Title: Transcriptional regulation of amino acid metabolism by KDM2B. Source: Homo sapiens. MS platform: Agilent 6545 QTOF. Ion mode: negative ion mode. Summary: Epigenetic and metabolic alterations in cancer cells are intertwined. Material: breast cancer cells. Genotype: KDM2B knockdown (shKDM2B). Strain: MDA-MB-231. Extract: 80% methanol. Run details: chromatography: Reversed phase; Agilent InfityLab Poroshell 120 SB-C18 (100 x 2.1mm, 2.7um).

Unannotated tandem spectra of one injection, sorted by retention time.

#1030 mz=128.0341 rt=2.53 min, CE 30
LARGE (over 20%): m/z 128.0345
MEDIUM (5 to 20%): m/z 50.4499	63.9596	65.4630	67.1022	76.2640	89.7366	89.9944	90.5615

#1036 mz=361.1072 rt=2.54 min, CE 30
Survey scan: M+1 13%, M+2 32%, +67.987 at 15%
LARGE (over 20%): m/z 186.0210	333.1118
MEDIUM (5 to 20%): m/z 87.9238	103.9191	104.9271	130.0855	202.0181	230.0092	248.0225	315.1013	334.1177
SMALL (up to 5%): m/z 78.9574	220.0265

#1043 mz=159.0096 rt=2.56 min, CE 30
LARGE (over 20%): m/z 159.0103
MEDIUM (5 to 20%): m/z 100.0077	101.0036
SMALL (up to 5%): m/z 61.9867	67.0054	71.9512	72.9916	94.9482	97.0644	115.0191	115.9881	120.0827	130.9825

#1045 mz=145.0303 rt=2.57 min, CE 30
LARGE (over 20%): m/z 87.0247	101.0036	145.0302
MEDIUM (5 to 20%): m/z 97.0517

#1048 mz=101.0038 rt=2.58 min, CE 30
LARGE (over 20%): m/z 101.0036
MEDIUM (5 to 20%): m/z 57.0333	62.0520	71.4336

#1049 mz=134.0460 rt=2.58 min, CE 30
LARGE (over 20%): m/z 134.0467
MEDIUM (5 to 20%): m/z 56.0474	72.9384	75.0075	87.0075	107.0350	126.8541	128.9754

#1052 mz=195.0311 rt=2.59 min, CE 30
LARGE (over 20%): m/z 160.8404
MEDIUM (5 to 20%): m/z 154.0605

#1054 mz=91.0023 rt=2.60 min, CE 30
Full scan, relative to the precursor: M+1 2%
LARGE (over 20%): m/z 71.6644	72.9916	77.0431

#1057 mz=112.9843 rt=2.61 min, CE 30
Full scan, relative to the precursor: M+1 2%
LARGE (over 20%): m/z 68.9943
SMALL (up to 5%): m/z 112.9849

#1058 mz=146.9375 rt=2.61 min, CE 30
LARGE (over 20%): m/z 50.0146	71.6638	81.1377	102.9473	113.7140	126.5659

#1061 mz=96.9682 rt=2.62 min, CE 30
LARGE (over 20%): m/z 78.9574

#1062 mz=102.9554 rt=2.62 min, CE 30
LARGE (over 20%): m/z 57.0333	59.0125	73.0277	87.8863

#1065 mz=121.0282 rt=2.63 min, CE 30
LARGE (over 20%): m/z 121.0281
SMALL (up to 5%): m/z 71.0447	90.1006	94.0282	94.9991

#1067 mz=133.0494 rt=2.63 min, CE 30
LARGE (over 20%): m/z 53.9352	71.0123	107.0350	133.0499

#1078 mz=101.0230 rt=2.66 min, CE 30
LARGE (over 20%): m/z 80.2760	90.7014

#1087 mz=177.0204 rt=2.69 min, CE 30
LARGE (over 20%): m/z 78.9574	101.0036	146.0259	158.9247
MEDIUM (5 to 20%): m/z 100.0078	131.0153	133.0294	141.8670	175.0039

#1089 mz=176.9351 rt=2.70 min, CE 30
LARGE (over 20%): m/z 78.9575	101.0036	146.0257	158.9247	176.9346
MEDIUM (5 to 20%): m/z 100.0077	133.0293	141.8676	175.0038
SMALL (up to 5%): m/z 131.0152

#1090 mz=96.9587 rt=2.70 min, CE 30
LARGE (over 20%): m/z 78.9574	96.9584

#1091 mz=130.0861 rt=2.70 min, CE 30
LARGE (over 20%): m/z 56.2781	70.5160	71.9767	104.5307	116.4825	130.0871

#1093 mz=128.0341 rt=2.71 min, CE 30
LARGE (over 20%): m/z 128.0346
MEDIUM (5 to 20%): m/z 62.6342	65.2765	72.6674	86.6522	87.2822	91.0688	123.1599

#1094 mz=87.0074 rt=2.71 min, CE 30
LARGE (over 20%): m/z 70.0972	87.0076
MEDIUM (5 to 20%): m/z 52.8787	55.1668	58.3431	63.6599

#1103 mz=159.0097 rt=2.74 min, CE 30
LARGE (over 20%): m/z 159.0103
MEDIUM (5 to 20%): m/z 100.0080	101.0037
SMALL (up to 5%): m/z 57.0329	80.0643	83.8841	87.9238	97.0644	114.9875	116.0023	130.9825

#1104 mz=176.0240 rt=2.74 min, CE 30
LARGE (over 20%): m/z 78.9575	100.0079	101.0037	146.0259	146.9593	158.9250
MEDIUM (5 to 20%): m/z 71.0124	72.9916	75.0075	131.0153	132.0338	133.0297	145.0286	174.0091
SMALL (up to 5%): m/z 59.0125	117.0354

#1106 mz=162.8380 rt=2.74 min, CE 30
LARGE (over 20%): m/z 162.8380
MEDIUM (5 to 20%): m/z 87.0052	118.9919
SMALL (up to 5%): m/z 86.0085	97.9135	101.0036	117.9984	125.8719	157.8622	159.8600

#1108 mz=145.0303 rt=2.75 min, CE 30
LARGE (over 20%): m/z 87.0244	101.0036	145.0300
MEDIUM (5 to 20%): m/z 122.0653

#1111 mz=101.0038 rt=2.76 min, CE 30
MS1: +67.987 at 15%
LARGE (over 20%): m/z 101.0036
MEDIUM (5 to 20%): m/z 62.9457	65.9464	73.0283	98.0930

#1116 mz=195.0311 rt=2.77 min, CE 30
LARGE (over 20%): m/z 160.8403

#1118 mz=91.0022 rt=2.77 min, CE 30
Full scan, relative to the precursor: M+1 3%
LARGE (over 20%): m/z 54.9977	60.9586	71.8940	72.9916	88.0843

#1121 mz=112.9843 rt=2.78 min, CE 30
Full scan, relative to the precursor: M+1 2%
LARGE (over 20%): m/z 68.9943
MEDIUM (5 to 20%): m/z 112.9849

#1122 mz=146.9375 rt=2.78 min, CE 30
LARGE (over 20%): m/z 60.7034	65.9007	67.8419	68.3981	71.6650	102.9473
